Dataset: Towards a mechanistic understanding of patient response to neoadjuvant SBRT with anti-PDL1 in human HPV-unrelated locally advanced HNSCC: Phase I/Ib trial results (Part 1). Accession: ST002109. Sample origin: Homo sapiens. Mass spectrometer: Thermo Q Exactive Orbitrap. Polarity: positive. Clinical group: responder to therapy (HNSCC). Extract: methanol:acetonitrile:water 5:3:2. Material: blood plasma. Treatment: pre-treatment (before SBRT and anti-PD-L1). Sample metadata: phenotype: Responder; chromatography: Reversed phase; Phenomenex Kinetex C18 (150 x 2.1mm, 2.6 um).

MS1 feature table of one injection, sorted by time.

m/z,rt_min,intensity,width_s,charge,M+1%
300.053,1.78,1.8e5,2,-,-
193.143,1.78,1.7e5,1,-,-
352.165,1.78,1.7e5,2,-,-
715.608,1.78,1.6e5,1,-,-
948.367,1.78,1.6e5,2,-,-
250.165,1.78,1.3e5,1,-,-
431.188,1.79,3.3e5,2,-,-
447.153,1.79,2.4e5,2,-,-
737.396,1.79,2.3e5,1,-,-
123.081,1.79,2.1e5,3,-,-
171.138,1.79,2.1e5,3,-,-
715.719,1.79,1.5e5,2,-,-
142.086,1.79,1.3e5,2,-,-
211.115,1.79,1.2e5,1,-,-
118.065,1.79,2.6e5,3,-,-
453.343,1.79,2.3e5,2,-,-
274.092,1.79,2.3e5,4,-,-
105.034,1.79,2.2e5,2,-,-
292.102,1.79,1.4e5,4,-,-
124.076,1.79,1.0e5,2,-,-
225.088,1.80,2.5e5,2,-,-
144.065,1.80,2.2e5,8,-,-
167.070,1.80,1.7e5,2,-,-
121.029,1.80,1.5e5,4,-,-
237.169,1.80,1.5e5,1,-,-
118.032,1.80,8.9e4,8,-,-
186.076,1.80,8.5e4,5,-,-
146.060,1.80,2.3e5,4,-,-
73.066,1.80,1.3e5,4,-,-
155.118,1.82,2.2e5,3,-,-
201.112,1.82,1.7e5,3,-,-
386.275,1.82,1.0e5,2,-,-
85.065,1.83,3.5e5,3,-,-
213.142,1.83,3.5e5,4,-,-
594.748,1.83,2.2e5,2,-,-
432.201,1.83,1.7e5,2,-,-
241.104,1.83,9.7e4,2,-,-
204.105,1.83,9.5e4,1,-,-
430.301,1.83,8.0e4,2,-,-
125.986,1.83,6.7e4,1,-,-
74.061,1.83,3.3e5,9,-,-
318.957,1.83,2.7e5,4,-,-
211.144,1.83,2.4e5,3,-,-
172.133,1.83,2.1e5,3,-,-
89.507,1.83,1.8e5,9,-,-
227.154,1.83,1.5e5,2,-,-
185.165,1.83,1.4e5,3,-,-
151.035,1.83,1.2e5,2,-,-
196.017,1.83,1.0e5,7,-,-
146.081,1.83,9.9e4,11,-,-
613.792,1.83,9.6e4,2,-,-
257.168,1.83,8.8e4,1,-,-
94.546,1.83,7.5e4,2,-,-
165.091,1.83,7.5e4,10,-,-
180.044,1.83,7.3e4,2,-,-
69.071,1.84,3.5e5,2,-,-
273.169,1.84,3.5e5,3,-,-
301.104,1.84,2.1e5,2,-,-
109.102,1.84,1.8e5,4,-,-
555.176,1.84,1.3e5,8,-,-
110.522,1.84,1.1e5,2,-,-
514.264,1.84,1.1e5,1,-,-
195.101,1.84,1.1e5,6,-,-
497.237,1.84,1.1e5,2,-,-
158.118,1.84,1.1e5,3,-,-
199.096,1.84,1.1e5,1,-,-
98.513,1.84,1.0e5,3,-,-
109.023,1.84,9.6e4,1,-,-
283.263,1.84,9.4e4,1,-,-
103.051,1.84,8.9e4,9,-,-
637.761,1.84,8.5e4,2,-,-
158.986,1.84,7.2e4,1,-,-
102.092,1.84,1.7e5,9,-,-
181.086,1.84,1.5e5,3,-,-
183.102,1.84,1.5e5,3,-,-
116.107,1.84,1.4e5,3,-,-
69.046,1.84,1.2e5,10,-,-
629.195,1.84,1.1e5,8,-,-
251.185,1.85,2.1e5,2,-,-
242.154,1.85,2.0e5,2,-,-
125.096,1.85,1.8e5,3,-,-
225.112,1.85,1.3e5,5,-,-
117.091,1.85,1.2e5,2,-,-
214.144,1.85,1.2e5,2,-,-
291.180,1.85,9.8e4,1,-,-
125.071,1.85,9.3e4,5,-,-
139.050,1.85,8.0e4,9,-,-
119.090,1.85,6.1e4,7,-,-
80.050,1.85,2.7e5,3,-,-
277.102,1.85,2.7e5,2,-,-
328.084,1.85,2.6e5,3,-,-
268.104,1.85,2.3e5,18,-,-
141.091,1.85,2.2e5,3,-,-
123.117,1.85,1.7e5,3,-,-
205.143,1.85,1.6e5,2,-,-
82.066,1.85,1.5e5,9,-,-
81.071,1.85,1.4e5,4,-,-
193.122,1.85,1.4e5,2,-,-
259.117,1.85,1.3e5,2,-,-
181.072,1.85,1.2e5,4,-,-
135.080,1.85,1.2e5,4,-,-
171.102,1.85,1.2e5,3,-,-
199.180,1.85,1.0e5,5,-,-
655.802,1.85,9.7e4,4,-,-
312.111,1.85,9.6e4,3,-,-
115.075,1.85,9.3e4,4,-,-
630.192,1.85,9.1e4,8,-,-
154.086,1.85,8.8e4,8,-,-
556.173,1.85,8.6e4,8,-,-
112.076,1.85,8.6e4,2,-,-
90.092,1.85,8.5e4,9,-,-
143.107,1.85,8.0e4,3,-,-
166.086,1.85,7.9e4,6,-,-
100.040,1.85,7.2e4,8,-,-
593.157,1.85,6.7e4,3,-,-
124.076,1.86,3.2e5,2,-,-
169.122,1.86,2.9e5,2,-,-
521.189,1.86,2.6e5,2,-,-
615.844,1.86,2.3e5,2,-,-
330.084,1.86,2.1e5,2,-,-
186.221,1.86,2.0e5,2,-,-
96.081,1.86,1.6e5,2,-,-
124.087,1.86,1.6e5,4,-,-
328.061,1.86,1.5e5,3,-,-
127.112,1.86,1.3e5,6,-,-
570.786,1.86,1.3e5,2,-,-
272.164,1.86,1.3e5,2,-,-
226.038,1.86,1.2e5,2,-,-
846.906,1.86,1.2e5,2,-,-
373.097,1.86,1.2e5,11,-,-
587.813,1.86,1.2e5,2,-,-
267.065,1.86,1.2e5,2,-,-
519.138,1.86,1.1e5,5,-,-
868.888,1.86,1.1e5,3,-,-
143.070,1.86,9.6e4,5,-,-
480.157,1.86,9.6e4,9,-,-
111.522,1.86,9.4e4,9,-,-
633.808,1.86,8.9e4,2,-,-
99.056,1.86,8.9e4,3,-,-
632.785,1.86,8.9e4,8,-,-
127.075,1.86,8.9e4,6,-,-
145.122,1.86,8.8e4,4,-,-
156.560,1.86,8.7e4,2,-,-
130.159,1.86,8.0e4,10,-,-
217.105,1.86,8.0e4,4,-,-
95.086,1.86,7.9e4,5,-,-
242.011,1.87,1.1e5,3,-,-
665.764,1.87,9.5e4,3,-,-
135.117,1.87,8.2e4,8,-,-
190.071,1.87,2.0e5,7,-,-
133.101,1.87,1.4e5,4,-,-
185.059,1.87,1.4e5,3,-,-
123.049,1.87,7.3e4,4,-,-
380.256,1.87,7.0e4,6,-,-
315.143,1.88,2.4e5,2,-,-
209.117,1.88,2.4e5,4,-,-
227.128,1.88,2.0e5,3,-,-
149.045,1.88,7.6e4,6,-,-
137.060,1.88,5.2e4,3,-,-
208.073,1.88,1.8e5,3,-,-
98.985,1.89,2.4e5,4,-,-
303.180,1.89,1.0e5,2,-,-
239.128,1.89,6.5e4,3,-,-
299.149,1.89,5.7e4,2,-,-
246.243,1.89,3.2e5,3,-,-
297.055,1.89,2.1e5,3,-,-
299.052,1.89,1.5e5,2,-,-
500.277,1.89,1.4e5,4,-,-
326.209,1.89,1.2e5,2,-,-
199.169,1.89,1.0e5,4,-,-
207.159,1.89,1.0e5,3,-,-
345.227,1.89,7.7e4,3,-,-
299.061,1.89,5.8e4,4,-,-
252.217,1.89,5.6e4,3,-,-
369.351,1.89,5.4e4,7,-,-
313.162,1.90,2.5e5,3,-,-
585.270,1.90,2.3e5,3,1,48
247.154,1.90,1.9e5,2,-,-
139.112,1.90,1.3e5,5,-,-
107.071,1.90,1.2e5,3,-,-
207.102,1.90,1.1e5,4,-,-
130.065,1.90,1.0e5,4,-,-
176.071,1.90,1.0e5,3,-,-
327.216,1.90,9.7e4,4,-,-
269.099,1.90,9.5e4,2,-,-
164.067,1.90,8.9e4,5,-,-
269.136,1.90,8.8e4,3,-,-
287.149,1.90,8.7e4,5,-,-
301.164,1.90,8.7e4,2,-,-
309.227,1.90,8.3e4,2,-,-
264.180,1.90,8.3e4,7,-,-
115.087,1.90,7.7e4,4,-,-
398.194,1.90,7.3e4,4,-,-
121.101,1.90,6.9e4,7,-,-
508.188,1.90,6.1e4,5,-,-
382.271,1.90,5.7e4,6,-,-
161.096,1.90,5.6e4,6,-,-
790.558,1.90,5.4e4,7,-,-
446.120,1.90,5.2e4,7,-,-
254.175,1.90,5.1e4,2,-,-
118.032,1.90,5.0e4,2,-,-
264.144,1.90,4.4e4,1,-,-
112.018,1.90,2.6e5,6,-,-
75.101,1.90,1.6e5,10,-,-
375.191,1.90,1.4e5,3,-,-
305.159,1.90,9.5e4,3,-,-
212.164,1.90,8.7e4,3,-,-
185.115,1.90,7.4e4,3,-,-
151.035,1.90,6.7e4,5,-,-
240.180,1.90,6.3e4,7,-,-
99.056,1.90,6.1e4,6,-,-
346.009,1.90,5.3e4,7,-,-
179.143,1.90,4.2e4,5,-,-
140.011,1.91,1.9e5,6,-,-
328.248,1.91,1.6e5,3,-,-
132.531,1.91,1.5e5,5,-,-
139.988,1.91,1.2e5,10,-,-
110.522,1.91,1.0e5,3,-,-
89.060,1.91,1.0e5,4,-,-
322.186,1.91,9.3e4,2,-,-
109.522,1.91,9.3e4,4,-,-
283.263,1.91,9.0e4,5,-,-
158.986,1.91,8.7e4,5,-,-
109.023,1.91,8.6e4,5,-,-
95.044,1.91,8.2e4,6,-,-
181.014,1.91,6.6e4,4,-,-
157.122,1.91,6.1e4,4,-,-
508.376,1.91,5.8e4,5,-,-
264.090,1.91,5.7e4,2,-,-
228.196,1.91,5.7e4,1,-,-
73.533,1.91,5.7e4,3,-,-
725.556,1.91,5.7e4,8,-,-
73.048,1.91,5.7e4,4,-,-
344.289,1.91,5.5e4,2,-,-
281.138,1.91,5.1e4,2,-,-
113.035,1.91,4.9e4,5,-,-
210.185,1.91,4.7e4,2,-,-
131.534,1.91,3.1e5,7,-,-
111.519,1.91,1.3e5,5,-,-
398.762,1.91,4.8e4,3,-,-
429.152,1.92,2.7e5,3,-,-
456.317,1.92,1.6e5,2,-,-
223.988,1.92,1.3e5,7,-,-
184.986,1.92,8.3e4,5,-,-
537.149,1.92,6.8e4,7,-,-
171.138,1.92,6.5e4,7,-,-
588.395,1.92,5.8e4,2,-,-
225.148,1.92,5.4e4,2,-,-
593.157,1.92,5.2e4,2,-,-
130.123,1.92,5.0e4,3,-,-
127.016,1.92,4.8e4,2,-,-
117.066,1.92,4.6e4,6,-,-
325.164,1.92,4.0e4,3,-,-
155.107,1.92,3.5e5,4,-,-
729.590,1.92,3.2e5,7,-,-
129.127,1.92,3.0e5,3,-,-
291.180,1.92,2.9e5,3,1,18
102.067,1.92,2.6e5,16,-,-
399.141,1.92,2.5e5,2,1,22
689.558,1.92,2.2e5,7,1,43
412.290,1.92,1.9e5,2,-,-
156.991,1.92,1.9e5,13,-,-
142.123,1.92,1.8e5,3,-,-
137.096,1.92,1.8e5,4,-,-
220.583,1.92,1.7e5,2,-,-
219.159,1.92,1.7e5,2,-,-
811.665,1.92,1.7e5,7,-,-
510.355,1.92,1.6e5,8,1,31
223.133,1.92,1.6e5,4,-,-
155.047,1.92,1.5e5,3,-,-
482.360,1.92,1.5e5,7,-,-
363.216,1.92,1.5e5,2,-,-
500.342,1.92,1.4e5,2,-,-
582.207,1.92,1.3e5,4,1,56
226.216,1.92,1.3e5,4,-,-
190.086,1.92,1.3e5,3,-,-
759.635,1.92,1.2e5,7,-,-
542.323,1.92,1.1e5,5,-,-
149.060,1.92,1.1e5,4,-,-
482.324,1.92,1.1e5,6,-,-
171.076,1.92,9.5e4,7,-,-
415.105,1.92,9.5e4,2,-,-
814.687,1.92,9.0e4,10,-,-
264.217,1.92,8.6e4,2,-,-
736.574,1.92,8.2e4,8,-,-
267.135,1.92,7.9e4,2,-,-
744.553,1.92,7.8e4,9,-,-
656.225,1.92,7.8e4,4,1,59
332.206,1.92,7.6e4,9,-,-
225.160,1.92,7.3e4,1,-,-
464.131,1.92,6.6e4,6,-,-
90.527,1.92,6.6e4,5,-,-
706.537,1.92,6.5e4,8,-,-
288.160,1.92,6.4e4,3,-,-
263.185,1.92,6.2e4,2,-,-
478.292,1.92,6.1e4,4,-,-
285.169,1.92,5.8e4,3,-,-
205.086,1.92,5.7e4,6,-,-
211.169,1.92,5.6e4,7,-,-
212.201,1.92,5.5e4,4,-,-
170.154,1.92,5.0e4,1,-,-
143.107,1.92,5.0e4,5,-,-
267.185,1.92,4.6e4,2,-,-
566.321,1.92,4.6e4,5,-,-
269.201,1.92,4.4e4,2,-,-
330.227,1.92,4.3e4,6,-,-
132.035,1.92,4.3e4,5,-,-
405.150,1.92,4.3e4,2,-,-
144.982,1.93,2.9e5,13,-,-
878.499,1.93,2.0e5,2,1,52
368.264,1.93,7.4e4,3,-,-
116.053,1.93,7.2e4,7,-,-
570.355,1.93,6.5e4,6,-,-
799.667,1.93,6.2e4,6,-,-
141.983,1.93,6.1e4,3,-,-
297.242,1.93,5.4e4,7,-,-
111.117,1.94,1.0e5,4,-,-
269.211,1.94,6.9e4,7,-,-
856.516,1.94,6.8e4,3,-,-
243.159,1.94,5.9e4,5,-,-
171.149,1.94,3.3e5,5,-,-
244.191,1.94,3.0e5,3,-,-
702.562,1.94,2.4e5,7,-,-
813.682,1.94,1.8e5,6,-,-
785.648,1.94,1.8e5,6,1,55
381.167,1.94,1.7e5,2,-,-
82.638,1.94,1.6e5,1,-,-
426.225,1.94,1.5e5,2,-,-
83.486,1.94,1.5e5,7,-,-
733.556,1.94,1.3e5,5,-,-
730.593,1.94,1.2e5,8,1,50
211.133,1.94,1.1e5,3,-,-
235.133,1.94,1.0e5,5,-,-
95.061,1.94,9.9e4,11,-,-
773.587,1.94,8.1e4,8,-,-
480.308,1.94,7.9e4,5,-,-
200.164,1.94,7.5e4,3,-,-
750.590,1.94,7.3e4,7,-,-
804.550,1.94,6.9e4,8,-,-
88.113,1.94,5.5e4,8,-,-
265.143,1.94,5.3e4,5,-,-
253.143,1.94,4.6e4,3,-,-
536.270,1.95,1.3e5,3,-,-
480.344,1.95,9.0e4,8,-,-
508.340,1.95,7.9e4,6,-,-
800.614,1.95,7.8e4,8,-,-
466.316,1.95,7.3e4,3,-,-
330.263,1.95,6.7e4,2,-,-
110.522,1.95,6.2e4,4,-,-
746.567,1.95,5.5e4,6,-,-
347.206,1.95,5.3e4,2,-,-
256.263,1.95,4.4e4,3,-,-
81.046,1.95,1.6e5,11,-,-
558.384,1.95,7.2e4,2,-,-
153.127,1.95,5.7e4,6,-,-
315.264,1.95,4.9e4,3,-,-
118.032,1.95,4.9e4,3,-,-
226.180,1.96,3.5e5,4,1,11
193.086,1.96,1.9e5,3,-,-
83.082,1.96,1.1e5,6,-,-
102.055,1.96,1.0e5,4,-,-
317.211,1.96,8.4e4,3,-,-
320.206,1.96,7.5e4,2,-,-
98.080,1.96,6.8e4,8,-,-
151.075,1.96,6.6e4,4,-,-
217.105,1.96,5.5e4,4,-,-
602.410,1.96,5.4e4,3,-,-
122.097,1.96,5.0e4,6,-,-
99.045,1.96,4.3e4,5,-,-
81.071,1.96,4.2e4,4,-,-
99.081,1.96,3.9e4,4,-,-
119.086,1.96,3.7e4,3,-,-
239.118,1.96,3.5e5,4,1,19
457.183,1.96,2.9e5,3,1,24
275.148,1.96,2.4e5,3,1,19
240.232,1.96,1.7e5,4,-,-
342.264,1.96,1.6e5,3,-,-
255.206,1.96,1.0e5,4,-,-
514.358,1.96,8.8e4,3,-,-
292.175,1.96,8.2e4,4,-,-
257.226,1.96,7.6e4,3,-,-
343.267,1.96,7.6e4,4,-,-
227.200,1.96,7.3e4,4,-,-
914.559,1.96,7.1e4,4,1,60
223.096,1.96,6.8e4,6,-,-
302.215,1.96,6.6e4,2,-,-
199.133,1.96,6.5e4,5,-,-
519.243,1.96,5.4e4,2,-,-
141.127,1.96,4.7e4,3,-,-
299.258,1.96,4.6e4,6,-,-
103.132,1.96,3.1e4,3,-,-
257.174,1.97,3.3e5,3,1,16
301.285,1.97,1.2e5,3,-,-
776.606,1.97,9.6e4,9,-,-
470.332,1.97,9.5e4,2,-,-
297.131,1.97,7.5e4,3,-,-
264.268,1.97,5.4e4,3,-,-
272.258,1.97,4.0e4,2,-,-
345.191,1.97,4.0e4,2,-,-
114.063,1.97,3.5e4,2,-,-
